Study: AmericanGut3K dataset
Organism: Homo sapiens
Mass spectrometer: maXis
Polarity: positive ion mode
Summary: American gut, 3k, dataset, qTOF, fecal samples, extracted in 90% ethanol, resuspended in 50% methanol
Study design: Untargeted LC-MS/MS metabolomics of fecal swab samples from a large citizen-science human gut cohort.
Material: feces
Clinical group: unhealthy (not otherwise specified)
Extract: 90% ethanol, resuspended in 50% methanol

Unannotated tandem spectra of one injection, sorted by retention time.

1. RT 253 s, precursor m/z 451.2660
{"Mz": [107.0846, 147.1164, 279.2062, 304.2138, 313.2134, 349.2346, 374.1702, 390.2561, 395.2940, 420.7498, 431.3089, 448.7407, 449.2671, 451.2714], "h": [9, 10, 6, 5, 8, 7, 6, 9, 6, 5, 7, 5, 8, 100]}

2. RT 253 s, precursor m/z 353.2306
{"Mz": [110.0648, 124.1171, 143.9755, 147.1157, 148.0778, 175.1063, 179.1405, 237.1452, 293.1358, 305.1216, 351.0409, 351.2007, 351.2392, 353.2306], "h": [7, 9, 11, 7, 11, 7, 10, 8, 13, 19, 8, 12, 10, 100]}

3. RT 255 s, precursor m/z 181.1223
{"Mz": [90.9047, 95.9736, 107.0865, 126.0657, 135.0657, 135.1189, 139.0623, 141.9577, 163.1125, 181.1234], "h": [5, 3, 7, 4, 3, 15, 5, 3, 12, 100]}

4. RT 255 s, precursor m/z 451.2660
{"Mz": [126.0971, 133.0838, 144.1043, 171.1205, 232.1281, 232.1729, 272.1390, 277.1340, 294.8136, 349.1322, 349.2378, 433.3179, 448.3082, 451.2680], "h": [8, 5, 4, 4, 4, 9, 4, 4, 5, 4, 9, 4, 4, 100]}

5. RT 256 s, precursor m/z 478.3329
{"Mz": [89.0625, 120.0864, 124.0338, 133.0998, 204.0395, 276.1864, 280.0958, 287.1941, 437.3231, 441.2969, 458.2993, 461.2835, 475.9395, 478.3300], "h": [23, 10, 10, 9, 10, 11, 11, 12, 10, 12, 15, 15, 11, 100]}

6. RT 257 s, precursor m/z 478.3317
{"Mz": [102.0732, 110.0727, 133.0616, 271.1548, 289.1852, 297.1992, 345.1766, 357.1475, 362.2438, 434.8090, 461.2806, 475.2765, 476.2898, 478.3320], "h": [5, 5, 9, 5, 5, 7, 5, 5, 12, 6, 7, 8, 6, 100]}

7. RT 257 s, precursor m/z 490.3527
{"Mz": [89.0613, 147.1149, 161.1344, 179.1070, 197.0706, 206.1599, 273.2189, 383.2917, 412.3165, 413.3195, 430.3286, 431.3331, 472.3483, 490.3560], "h": [18, 12, 13, 8, 9, 8, 26, 9, 21, 10, 38, 30, 17, 100]}

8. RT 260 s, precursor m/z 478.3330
{"Mz": [89.0586, 105.0668, 127.0410, 145.1014, 155.0997, 199.1288, 200.1470, 249.1596, 349.1887, 422.0690, 463.2815, 476.2911, 476.3221, 478.3335], "h": [8, 6, 7, 6, 8, 6, 5, 5, 6, 6, 6, 9, 5, 100]}

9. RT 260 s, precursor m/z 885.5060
{"Mz": [129.0710, 325.1519, 343.1651, 344.1657, 372.1982, 438.7233, 453.2751, 468.2462, 635.3439, 760.3740, 760.4401, 875.0132, 883.4836, 885.5157], "h": [19, 13, 36, 14, 16, 17, 23, 13, 29, 15, 17, 14, 20, 100]}

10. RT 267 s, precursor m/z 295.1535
{"Mz": [119.0892, 153.1307, 164.9992, 165.0659, 216.1337, 217.1571, 226.9674, 229.0729, 235.1335, 237.1003, 238.9333, 261.1438, 275.2010, 295.1538], "h": [10, 8, 7, 7, 6, 7, 6, 7, 6, 10, 8, 6, 6, 100]}

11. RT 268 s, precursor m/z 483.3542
{"Mz": [117.0901, 118.0988, 175.1311, 193.1242, 197.1393, 233.1766, 289.1907, 351.2662, 404.0042, 425.3106, 480.3434, 481.2074, 481.3413, 483.3568], "h": [100, 12, 44, 13, 14, 59, 12, 12, 12, 15, 45, 14, 16, 58]}

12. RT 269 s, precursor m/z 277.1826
{"Mz": [81.0679, 86.0959, 131.0877, 136.9327, 175.1401, 181.1200, 208.8061, 214.8871, 219.1351, 224.1580, 259.1750, 259.3167, 260.1740, 277.1823], "h": [6, 7, 6, 10, 9, 6, 10, 8, 6, 8, 100, 6, 24, 15]}

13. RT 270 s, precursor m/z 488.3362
{"Mz": [102.0673, 119.0834, 124.0795, 161.1351, 190.1136, 271.2078, 381.2752, 410.3058, 411.3119, 428.3166, 429.3089, 470.3397, 471.3218, 488.3398], "h": [10, 7, 10, 10, 10, 14, 9, 15, 8, 50, 17, 10, 7, 100]}

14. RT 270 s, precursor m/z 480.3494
{"Mz": [84.0575, 117.0891, 121.1023, 175.1330, 219.1496, 253.1991, 261.1534, 343.1762, 364.2691, 393.2903, 403.1623, 443.3192, 478.3302, 480.3437], "h": [5, 16, 8, 15, 5, 5, 5, 5, 5, 6, 5, 5, 94, 100]}

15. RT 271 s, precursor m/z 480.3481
{"Mz": [117.0905, 124.0772, 133.0857, 137.0585, 286.1458, 291.2273, 313.2298, 338.2545, 365.2592, 415.2870, 459.3168, 478.2270, 478.3329, 480.3475], "h": [3, 2, 2, 2, 2, 2, 2, 2, 2, 2, 2, 2, 36, 100]}

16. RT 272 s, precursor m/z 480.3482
{"Mz": [144.0813, 175.1286, 210.1206, 259.1554, 271.1740, 338.2372, 371.2374, 382.2776, 382.9424, 460.3038, 469.2861, 477.3079, 478.3299, 480.3472], "h": [1, 1, 1, 1, 1, 1, 1, 1, 1, 1, 1, 1, 15, 100]}

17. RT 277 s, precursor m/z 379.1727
{"Mz": [91.0539, 95.0880, 116.0711, 119.0884, 151.0739, 172.9843, 229.0794, 249.1153, 257.2388, 259.1339, 278.1348, 319.1617, 334.1487, 379.1763], "h": [11, 10, 10, 18, 10, 10, 13, 16, 18, 12, 11, 20, 10, 100]}

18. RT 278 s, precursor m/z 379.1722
{"Mz": [81.0692, 93.0733, 156.0639, 177.1280, 178.1406, 203.1193, 245.0781, 255.2133, 259.1363, 301.1667, 319.1552, 321.1219, 333.2425, 379.1710], "h": [8, 11, 11, 32, 13, 15, 9, 10, 10, 10, 24, 13, 13, 100]}

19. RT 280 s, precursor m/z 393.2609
{"Mz": [133.1033, 165.0683, 173.0811, 173.1316, 194.1530, 213.1643, 265.0711, 297.2122, 328.8691, 333.2303, 361.2087, 373.2656, 391.2453, 393.2639], "h": [9, 7, 8, 7, 8, 7, 8, 7, 8, 10, 10, 7, 27, 100]}

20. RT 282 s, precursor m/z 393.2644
{"Mz": [109.1077, 141.0907, 151.1280, 227.2096, 253.1057, 255.2091, 272.2032, 287.9482, 311.1451, 319.1910, 334.1230, 361.7133, 391.2470, 391.2800], "h": [71, 79, 52, 58, 58, 58, 71, 56, 100, 73, 83, 81, 85, 54]}

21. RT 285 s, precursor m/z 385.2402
{"Mz": [116.0711, 129.0736, 147.0795, 173.0929, 203.1432, 263.1663, 301.1602, 324.1588, 368.2313, 383.1162, 383.1705, 383.2004, 383.2842, 385.2383], "h": [14, 10, 9, 8, 8, 11, 8, 8, 7, 10, 11, 15, 13, 100]}

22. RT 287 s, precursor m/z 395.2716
{"Mz": [109.0263, 115.0511, 121.1034, 205.1041, 210.1073, 241.7914, 254.2605, 257.2068, 303.0608, 337.1979, 349.8891, 357.0058, 393.2186, 393.2588], "h": [13, 16, 15, 14, 14, 15, 13, 55, 17, 17, 14, 16, 29, 100]}

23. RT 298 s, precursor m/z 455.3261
{"Mz": [89.0587, 133.0852, 163.1201, 171.1375, 172.1402, 177.1122, 180.0988, 339.2443, 395.2164, 413.2613, 437.3192, 439.3167, 455.3285], "h": [4, 8, 4, 100, 11, 5, 3, 6, 4, 5, 14, 3, 91]}

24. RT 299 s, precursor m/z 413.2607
{"Mz": [149.1283, 161.1307, 271.2317, 272.2365, 294.2404, 295.2536, 299.0599, 351.1904, 353.2461, 362.7271, 394.2088, 394.2958, 411.2604, 413.2605], "h": [5, 6, 39, 9, 24, 5, 5, 5, 5, 6, 5, 8, 10, 100]}

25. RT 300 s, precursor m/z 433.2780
{"Mz": [121.0991, 133.0656, 137.0452, 175.1444, 412.1186, 415.2690, 416.2732, 431.2017, 431.2625, 433.2769], "h": [4, 7, 38, 3, 5, 13, 4, 3, 100, 44]}

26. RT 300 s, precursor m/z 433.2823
{"Mz": [118.0879, 119.0845, 133.0647, 137.0463, 153.0439, 331.2272, 412.1321, 415.2714, 431.2609, 433.2835], "h": [4, 3, 5, 40, 3, 4, 7, 10, 100, 24]}

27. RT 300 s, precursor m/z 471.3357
{"Mz": [89.0603, 109.0985, 133.0900, 171.1377, 172.1413, 453.3016, 469.2076], "h": [4, 3, 5, 100, 12, 21, 9]}

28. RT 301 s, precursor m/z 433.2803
{"Mz": [106.0750, 133.0657, 137.0453, 207.1287, 273.1398, 369.0774, 373.2931, 412.1231, 415.2694, 415.3101, 416.2772, 430.1451, 431.2586, 433.2759], "h": [7, 8, 100, 7, 8, 9, 7, 8, 16, 8, 10, 10, 59, 52]}

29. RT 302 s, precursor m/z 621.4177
{"Mz": [227.9277, 245.9370, 248.9153, 267.9409, 269.9358, 289.9429, 331.9537, 393.9684, 413.9772, 475.9901, 477.9856, 540.0042, 558.0146, 621.4174], "h": [16, 24, 15, 16, 19, 14, 22, 22, 16, 16, 20, 47, 24, 100]}

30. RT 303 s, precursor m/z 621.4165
{"Mz": [243.9405, 246.9220, 247.9320, 269.9375, 289.9421, 331.9528, 393.9706, 413.9781, 455.9831, 475.9923, 477.9875, 540.0066, 558.0191, 621.4203], "h": [15, 12, 13, 14, 15, 13, 24, 23, 19, 22, 21, 39, 17, 100]}

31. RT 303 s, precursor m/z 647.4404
{"Mz": [89.0611, 133.0887, 171.1391, 172.1399, 177.1140, 629.4117, 647.4445], "h": [7, 7, 100, 10, 8, 12, 19]}

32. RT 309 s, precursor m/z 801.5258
{"Mz": [373.2696, 391.2826, 408.3102, 411.2507, 412.2541, 413.2654, 414.2711, 799.5156, 801.5243], "h": [3, 6, 3, 100, 27, 42, 10, 3, 6]}

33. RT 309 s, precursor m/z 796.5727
{"Mz": [325.2526, 353.2452, 371.2585, 372.2625, 373.2697, 389.2696, 390.2729, 391.2834, 406.2950, 407.2991, 408.3080, 411.2510, 412.2538, 413.2643], "h": [10, 4, 28, 7, 7, 20, 6, 13, 32, 7, 5, 100, 17, 14]}

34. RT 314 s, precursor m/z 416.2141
{"Mz": [107.0844, 111.0859, 119.0860, 120.0861, 129.0580, 135.0826, 136.0850, 161.1326, 237.1930, 281.1337, 414.2834, 414.3402, 416.2135], "h": [6, 3, 100, 11, 6, 22, 9, 3, 3, 9, 3, 8, 4]}

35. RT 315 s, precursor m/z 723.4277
{"Mz": [177.1141, 325.2584, 326.2557, 335.2203, 337.2349, 373.2725, 411.2504, 412.2527, 413.2648, 429.2716, 437.1916, 438.1976], "h": [4, 5, 3, 8, 7, 3, 100, 26, 6, 6, 20, 5]}

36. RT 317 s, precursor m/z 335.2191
{"Mz": [82.0707, 107.0553, 127.1124, 129.1026, 135.1169, 195.0959, 211.0495, 235.2463, 246.1404, 257.2027, 275.2427, 310.8864, 319.2881, 335.2188], "h": [6, 8, 7, 7, 8, 9, 8, 6, 10, 7, 7, 7, 7, 100]}

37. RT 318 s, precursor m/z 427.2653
{"Mz": [97.0682, 107.0862, 211.2120, 216.0648, 254.2512, 285.2427, 286.2453, 310.2743, 365.2184, 408.2500, 409.2474, 411.2857, 425.2333, 427.2704], "h": [4, 3, 4, 5, 12, 100, 26, 3, 6, 19, 5, 3, 3, 8]}

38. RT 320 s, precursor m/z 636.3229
{"Mz": [118.0899, 129.0677, 143.0855, 197.1293, 199.1476, 257.1904, 259.1722, 319.1959, 499.2527, 559.2842, 560.2794, 561.2717, 579.2759, 581.2482], "h": [17, 30, 25, 23, 100, 33, 52, 26, 34, 59, 26, 17, 37, 18]}

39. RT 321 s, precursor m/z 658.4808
{"Mz": [117.0915, 118.0875, 133.1064, 173.1157, 175.1343, 232.1270, 233.1776, 291.2170, 376.2600, 407.2949, 499.7634, 525.2819, 655.2816, 655.3284], "h": [100, 12, 10, 11, 70, 8, 35, 14, 8, 11, 7, 8, 9, 8]}

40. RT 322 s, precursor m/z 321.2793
{"Mz": [81.0692, 93.0694, 95.0865, 106.0727, 113.0589, 119.0869, 121.1012, 123.1168, 133.1003, 147.1167, 163.1421, 243.1568, 263.1624, 321.2755], "h": [18, 12, 17, 16, 19, 14, 12, 16, 14, 13, 16, 18, 15, 100]}

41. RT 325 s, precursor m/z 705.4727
{"Mz": [81.0715, 133.0871, 175.1015, 195.1345, 337.2462, 339.2529, 355.2646, 356.2682, 357.2767, 358.2851, 373.2755, 375.2412, 375.3004, 703.4276], "h": [13, 15, 15, 16, 32, 15, 55, 16, 100, 37, 60, 13, 20, 19]}

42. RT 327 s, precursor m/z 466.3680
{"Mz": [133.0946, 155.1019, 160.1055, 253.2218, 262.2507, 290.2549, 298.9802, 308.2587, 321.2130, 385.4586, 440.1483, 463.9981, 464.3557, 466.3679], "h": [3, 3, 4, 3, 3, 3, 4, 62, 3, 4, 3, 3, 21, 100]}

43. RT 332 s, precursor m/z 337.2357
{"Mz": [99.0797, 122.1101, 134.0905, 163.0721, 177.1678, 195.1381, 198.1373, 203.1333, 256.2090, 278.2474, 326.7129, 333.7477, 335.2214, 337.2339], "h": [15, 6, 5, 7, 6, 8, 8, 6, 9, 7, 7, 6, 21, 100]}

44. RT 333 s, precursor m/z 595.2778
{"Mz": [89.0611, 133.0870, 171.1395, 174.1159, 175.1443, 275.1995, 355.1818, 475.2392, 477.2414, 535.2452, 536.2482, 545.9209, 593.2791, 595.2730], "h": [19, 10, 10, 12, 12, 16, 21, 19, 12, 30, 13, 20, 14, 100]}

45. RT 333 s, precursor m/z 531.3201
{"Mz": [113.0606, 133.1000, 137.1027, 153.0408, 154.0458, 168.1060, 175.1480, 338.3036, 439.2777, 451.3781, 455.2541, 513.3287, 529.3555, 531.3144], "h": [14, 15, 11, 18, 10, 10, 18, 12, 12, 13, 10, 9, 16, 100]}

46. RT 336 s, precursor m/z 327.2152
{"Mz": [95.0890, 105.0618, 125.0979, 141.1301, 189.1576, 194.1082, 221.9599, 225.1240, 231.0669, 252.1942, 275.1278, 323.1706, 325.1577, 327.2140], "h": [4, 3, 4, 4, 6, 4, 4, 3, 5, 3, 6, 4, 4, 100]}

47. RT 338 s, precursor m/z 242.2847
{"Mz": [78.9980, 85.0992, 117.0951, 123.1186, 155.9762, 180.0741, 185.0999, 200.2057, 203.8841, 209.0058, 214.1205, 242.2860], "h": [5, 5, 7, 7, 5, 4, 5, 4, 7, 6, 6, 100]}

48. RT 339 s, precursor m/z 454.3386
{"Mz": [89.0605, 155.0108, 155.1413, 199.1690, 200.1737, 201.1701, 358.1199, 371.1632, 437.3148, 439.3152, 452.2405, 454.3356], "h": [6, 3, 3, 100, 10, 7, 4, 4, 24, 3, 6, 15]}

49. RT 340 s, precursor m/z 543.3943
{"Mz": [133.0872, 199.1694, 200.1726, 525.3613, 526.3711, 543.3892], "h": [4, 100, 12, 16, 4, 8]}

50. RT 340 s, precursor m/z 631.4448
{"Mz": [89.0596, 162.0784, 199.1693, 200.1717, 613.4199, 614.4237, 615.4080, 631.4467], "h": [7, 8, 100, 16, 11, 10, 3, 14]}

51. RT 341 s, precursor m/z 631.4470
{"Mz": [89.0614, 133.0837, 199.1703, 200.1713, 613.4151, 614.4136, 631.4424], "h": [8, 5, 100, 8, 11, 6, 21]}

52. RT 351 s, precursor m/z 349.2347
{"Mz": [83.0894, 91.0563, 95.0862, 123.1251, 125.0976, 147.1211, 151.1499, 152.1547, 169.1599, 211.1688, 271.1914, 331.3080, 347.2864, 349.2331], "h": [6, 9, 55, 8, 6, 6, 90, 6, 5, 18, 53, 5, 8, 100]}

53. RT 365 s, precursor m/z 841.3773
{"Mz": [119.0898, 131.0687, 171.1157, 279.2129, 339.2324, 481.2743, 721.3799, 722.3547, 779.3812, 781.3681, 782.3718, 839.0171, 839.4095, 841.3840], "h": [6, 7, 7, 11, 7, 9, 7, 6, 12, 31, 8, 7, 28, 100]}

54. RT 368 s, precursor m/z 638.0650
{"Mz": [87.0449, 89.0614, 133.0850, 166.0916, 177.1140, 221.1369, 247.2020, 291.2350, 495.2575, 630.7323, 635.3990, 636.0725, 636.3981, 638.0596], "h": [32, 86, 100, 43, 73, 46, 47, 36, 29, 29, 28, 68, 49, 43]}

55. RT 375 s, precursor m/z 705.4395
{"Mz": [89.0601, 133.0858, 177.1131, 221.1376, 227.2011, 228.2048, 247.2047, 265.1644, 291.2338, 685.4759, 702.5001, 702.9474, 703.4511, 703.5026], "h": [20, 22, 15, 10, 100, 22, 6, 6, 7, 6, 44, 40, 29, 23]}

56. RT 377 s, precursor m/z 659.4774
{"Mz": [89.0598, 133.0858, 177.1124, 221.1387, 227.2011, 228.2037, 641.4478, 642.4501, 656.4470, 659.4771], "h": [11, 13, 6, 3, 100, 14, 11, 5, 3, 18]}

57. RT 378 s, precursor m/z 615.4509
{"Mz": [89.0601, 133.0856, 177.1113, 221.1407, 227.2007, 228.2042, 597.4214, 598.4226, 612.4151, 615.4512], "h": [11, 11, 8, 4, 100, 15, 21, 8, 3, 22]}

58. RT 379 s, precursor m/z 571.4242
{"Mz": [89.0597, 133.0860, 177.1120, 227.2006, 228.2041, 553.3950, 554.3969, 571.4245], "h": [5, 8, 5, 100, 16, 20, 6, 11]}

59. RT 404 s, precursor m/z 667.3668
{"Mz": [133.0832, 227.2015, 307.2512, 427.2817, 487.3016, 545.3433, 547.3334, 548.3391, 605.3677, 607.3481, 608.3462, 664.3763, 665.3826, 667.3695], "h": [4, 7, 5, 8, 21, 5, 18, 7, 5, 38, 8, 5, 23, 100]}

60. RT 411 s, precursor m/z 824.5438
{"Mz": [89.0588, 123.1188, 133.0867, 199.1096, 255.2320, 256.2380, 291.2259, 469.3216, 763.4264, 820.4808, 820.5864, 821.5222, 822.4225, 824.5432], "h": [2, 2, 2, 2, 6, 3, 3, 2, 2, 2, 5, 4, 2, 100]}

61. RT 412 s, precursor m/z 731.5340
{"Mz": [89.0596, 133.0857, 255.2323, 256.2353, 713.5029, 714.5100, 731.5342], "h": [5, 6, 100, 15, 12, 4, 29]}

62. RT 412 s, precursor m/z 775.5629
{"Mz": [89.0609, 133.0853, 255.2323, 256.2357, 757.5271, 775.5620], "h": [8, 10, 100, 14, 6, 19]}

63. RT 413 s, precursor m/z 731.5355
{"Mz": [89.0608, 133.0857, 177.1130, 255.2319, 256.2363, 713.5050, 714.5093, 731.5350], "h": [8, 7, 4, 100, 19, 14, 5, 41]}

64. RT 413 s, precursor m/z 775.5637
{"Mz": [89.0599, 133.0866, 177.1105, 255.2326, 256.2356, 757.5302, 758.5280, 775.5574], "h": [4, 7, 3, 100, 17, 6, 3, 21]}

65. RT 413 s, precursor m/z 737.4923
{"Mz": [735.4868, 737.4923], "h": [100, 11]}

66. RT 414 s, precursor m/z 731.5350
{"Mz": [89.0596, 133.0853, 177.1105, 255.2324, 256.2342, 713.5091, 731.5338], "h": [7, 6, 4, 100, 15, 6, 20]}

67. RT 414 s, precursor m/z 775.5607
{"Mz": [89.0588, 133.0849, 255.2325, 256.2348, 757.5219, 758.5316, 775.5570], "h": [7, 11, 100, 16, 5, 5, 28]}

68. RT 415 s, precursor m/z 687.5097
{"Mz": [89.0602, 133.0847, 177.1134, 255.2323, 256.2342, 669.4788, 670.4765, 687.5078], "h": [5, 5, 4, 100, 15, 12, 5, 28]}

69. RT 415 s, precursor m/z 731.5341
{"Mz": [89.0598, 133.0850, 255.2322, 256.2351, 713.5048, 714.5203, 731.5340], "h": [9, 10, 100, 17, 7, 3, 26]}

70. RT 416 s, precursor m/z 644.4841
{"Mz": [89.0593, 133.0871, 177.1118, 255.2328, 256.2341, 625.4509, 626.4617, 642.4795, 644.4821], "h": [7, 5, 3, 100, 21, 11, 4, 50, 4]}

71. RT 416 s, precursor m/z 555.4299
{"Mz": [255.2323, 256.2343, 537.3993, 538.4026, 555.4331], "h": [100, 16, 15, 5, 8]}

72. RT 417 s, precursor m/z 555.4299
{"Mz": [89.0601, 133.0858, 255.2321, 256.2360, 537.3986, 538.4072, 553.3415, 555.4279], "h": [4, 4, 100, 17, 19, 5, 4, 8]}

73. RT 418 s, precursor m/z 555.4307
{"Mz": [89.0599, 133.0856, 255.2315, 256.2350, 537.3997, 553.3336, 555.4270], "h": [3, 5, 100, 18, 15, 7, 10]}

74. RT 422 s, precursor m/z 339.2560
{"Mz": [83.0843, 85.0626, 95.0543, 95.0904, 97.1000, 109.1013, 149.1349, 179.1107, 216.1244, 265.2537, 286.7873, 296.2934, 320.2164, 337.2597], "h": [58, 72, 47, 44, 100, 40, 39, 56, 54, 95, 56, 60, 46, 84]}

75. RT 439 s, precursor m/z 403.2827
{"Mz": [95.0853, 107.0833, 109.1045, 110.1108, 145.1038, 183.1146, 211.2089, 214.8123, 306.2916, 347.2371, 374.3644, 400.7711, 401.2683, 403.2817], "h": [5, 2, 3, 4, 4, 2, 3, 4, 3, 2, 3, 3, 5, 100]}

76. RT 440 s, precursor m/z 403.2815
{"Mz": [89.0569, 111.1139, 123.1169, 165.0894, 190.0895, 195.1235, 264.1407, 297.3003, 328.2206, 343.2948, 384.1884, 395.1554, 401.3242, 403.2815], "h": [2, 2, 2, 2, 3, 2, 2, 2, 2, 2, 2, 2, 2, 100]}

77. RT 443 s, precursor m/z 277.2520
{"Mz": [83.0882, 88.0738, 95.0485, 102.0943, 105.0669, 123.1166, 207.2072, 231.1834, 261.2581, 277.2544], "h": [5, 7, 61, 5, 6, 6, 4, 6, 5, 100]}

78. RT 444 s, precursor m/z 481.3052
{"Mz": [89.0597, 104.0439, 124.0811, 133.0844, 143.1035, 165.1648, 169.1355, 223.1294, 270.2159, 283.2631, 284.2675, 361.1999, 479.3327, 481.3080], "h": [21, 5, 4, 11, 4, 4, 4, 5, 4, 49, 5, 4, 9, 100]}

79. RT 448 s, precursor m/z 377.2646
{"Mz": [93.0690, 114.0805, 174.0977, 187.0007, 195.1264, 295.2618, 303.2194, 359.2625, 375.2959, 377.2695], "h": [6, 9, 4, 5, 4, 8, 6, 5, 10, 100]}

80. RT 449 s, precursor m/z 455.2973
{"Mz": [98.9849, 118.0737, 205.1543, 283.2659, 301.2812, 315.2688, 382.2733, 413.2270, 444.3674, 455.2978], "h": [14, 4, 5, 18, 6, 5, 9, 6, 8, 100]}

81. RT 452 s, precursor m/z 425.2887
{"Mz": [95.0831, 117.0926, 126.0328, 149.0979, 159.1004, 159.1187, 195.1190, 217.1958, 252.1899, 289.2609, 312.2939, 420.4832, 423.3323, 425.2897], "h": [7, 8, 6, 7, 9, 7, 6, 6, 6, 8, 8, 8, 9, 100]}

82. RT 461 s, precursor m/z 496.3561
{"Mz": [89.0594, 95.0470, 98.9843, 117.0921, 133.0844, 144.0771, 177.1064, 283.2604, 322.2599, 457.3463, 477.3682, 478.3846, 494.3436, 494.5702], "h": [10, 6, 13, 16, 28, 6, 13, 100, 7, 8, 12, 7, 7, 17]}

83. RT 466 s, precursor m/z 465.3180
{"Mz": [89.0601, 107.0844, 137.1199, 177.0826, 238.1431, 244.1266, 354.1207, 399.0702, 405.2888, 406.3080, 421.3429, 422.3328, 462.3062, 465.3217], "h": [7, 6, 6, 9, 8, 6, 8, 9, 6, 11, 7, 6, 8, 100]}

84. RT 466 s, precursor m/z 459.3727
{"Mz": [79.0561, 133.0857, 151.1393, 165.0924, 185.1380, 203.0888, 233.2189, 298.2763, 309.2804, 310.2843, 340.2070, 425.3223, 457.2679, 457.3361], "h": [11, 11, 8, 11, 8, 8, 8, 8, 100, 23, 9, 10, 11, 17]}

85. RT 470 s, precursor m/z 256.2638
{"Mz": [111.1172, 202.9734, 227.0623, 256.2607], "h": [6, 7, 5, 100]}

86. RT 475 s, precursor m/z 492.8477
{"Mz": [89.0611, 98.9829, 133.0893, 166.0886, 168.0759, 189.0910, 221.1414, 257.2046, 265.0309, 283.2556, 297.2790, 311.2924, 312.2910, 420.3603], "h": [23, 9, 8, 8, 8, 6, 6, 7, 8, 8, 13, 100, 8, 9]}

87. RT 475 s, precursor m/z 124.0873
{"Mz": [83.0606, 107.0862, 124.0882], "h": [15, 5, 100]}

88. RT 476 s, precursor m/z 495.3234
{"Mz": [89.0618, 103.0713, 133.0875, 151.0961, 155.0981, 177.1135, 221.1410, 311.2944, 312.3012, 315.3009, 418.3266, 493.2369, 493.3561, 495.3199], "h": [10, 4, 21, 5, 8, 19, 7, 77, 13, 5, 4, 5, 7, 100]}

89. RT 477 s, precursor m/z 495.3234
{"Mz": [81.0555, 86.1175, 89.0634, 133.0875, 267.2728, 275.1671, 311.2949, 312.3008, 313.3097, 315.3002, 351.2004, 433.3336, 493.3517, 495.3221], "h": [6, 6, 7, 16, 8, 6, 29, 11, 6, 6, 5, 5, 8, 100]}

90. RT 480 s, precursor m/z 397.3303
{"Mz": [87.0417, 95.0789, 137.0933, 137.1298, 149.1337, 164.9510, 165.0747, 271.1586, 271.2170, 289.2008, 313.2821, 340.2851, 378.3762, 395.4518], "h": [51, 54, 63, 47, 77, 60, 72, 100, 88, 54, 86, 49, 58, 47]}

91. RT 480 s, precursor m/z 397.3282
{"Mz": [120.0843, 139.1149, 153.0946, 171.1205, 179.9583, 211.1666, 229.1960, 253.1973, 299.1642, 312.3380, 339.3142, 378.2531, 395.3788, 397.3315], "h": [10, 11, 9, 8, 9, 10, 10, 10, 16, 13, 13, 7, 6, 100]}
